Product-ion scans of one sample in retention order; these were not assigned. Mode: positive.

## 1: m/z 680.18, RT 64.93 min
663.4587|100; 610.7644|26; 542.7269|22; 662.7352|18;
622.8172|16; 612.8125|16; 544.7264|15; 632.8677|12;
661.4557|11; 620.7045|11; 611.8740|9; 562.7825|9;
552.8919|8; 543.9024|8; 564.7648|8; 595.7553|6;
660.5844|6; 560.6746|5; 634.8632|5; 621.5828|4;
554.7176|4; 594.6368|4

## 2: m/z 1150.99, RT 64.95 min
1118.8624|100; 1054.0013|97; 1132.5439|87; 1081.6609|86;
1103.5480|84; 1104.4783|77; 1091.1755|74; 1025.8793|66;
1014.5491|61; 1126.8721|60; 917.6044|52; 1082.6292|52;
1115.7582|51; 966.1744|47; 1096.0057|44; 1013.4871|43;
1133.8562|43; 1123.2639|36; 1091.8835|35; 962.7395|35;
1124.8591|33; 1134.9613|33

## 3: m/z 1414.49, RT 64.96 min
1376.0176|100; 1387.3010|81; 1377.0065|76; 1290.7686|63;
1394.9657|57; 1391.8917|53; 1388.7288|48; 1007.6749|47;
1366.9789|31; 1353.9973|28; 1379.6726|28; 1300.3459|27;
1383.4807|27; 1374.4459|27; 1392.7382|25; 1248.4662|24;
1312.9973|24; 1212.9575|23; 1278.7202|22; 1344.3611|21;
1389.8130|20; 1372.0731|20

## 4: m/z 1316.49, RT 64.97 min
1201.3669|100; 1179.7657|89; 1255.9415|88; 1278.4324|74;
1279.6615|65; 996.8414|62; 1296.8064|54; 1017.4795|50;
1276.1025|47; 1300.7554|47; 1249.4072|43; 1285.9154|41;
1248.1234|41; 1102.4382|39; 1262.2151|39; 1266.2207|39;
1127.5771|36; 1257.5123|36; 1237.9362|32; 1117.9681|31;
1121.9492|30; 1287.0156|30

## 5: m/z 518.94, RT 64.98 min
281.0272|100; 502.9629|50; 298.8751|13; 415.0920|4

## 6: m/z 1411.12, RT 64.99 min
1391.9080|100; 1384.0603|97; 1275.2642|49; 1337.2849|39;
1379.0066|38; 1390.2312|37; 1341.5129|33; 1349.2900|30;
1294.4906|30; 1221.0647|29; 1350.8065|26; 1313.7946|25;
1351.7552|24; 1374.3301|24; 1366.7535|22; 1393.8018|20;
454.9059|18; 1273.1699|17; 1388.6152|17; 1373.3887|16;
1357.5420|15; 1392.7311|14

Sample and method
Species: Prochlorococcus marinus
Mass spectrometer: LTQ XL
Preparation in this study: Total lipid extract of culture; LTQ XL mass spectrometry, positive ion mode.
This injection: material: culture cells; extract: total lipid extract; method: LTQ XL, positive mode; strain: MIT 9215
Project: Prochlorococcus marinus str. MIT 9215 TLE positive mode
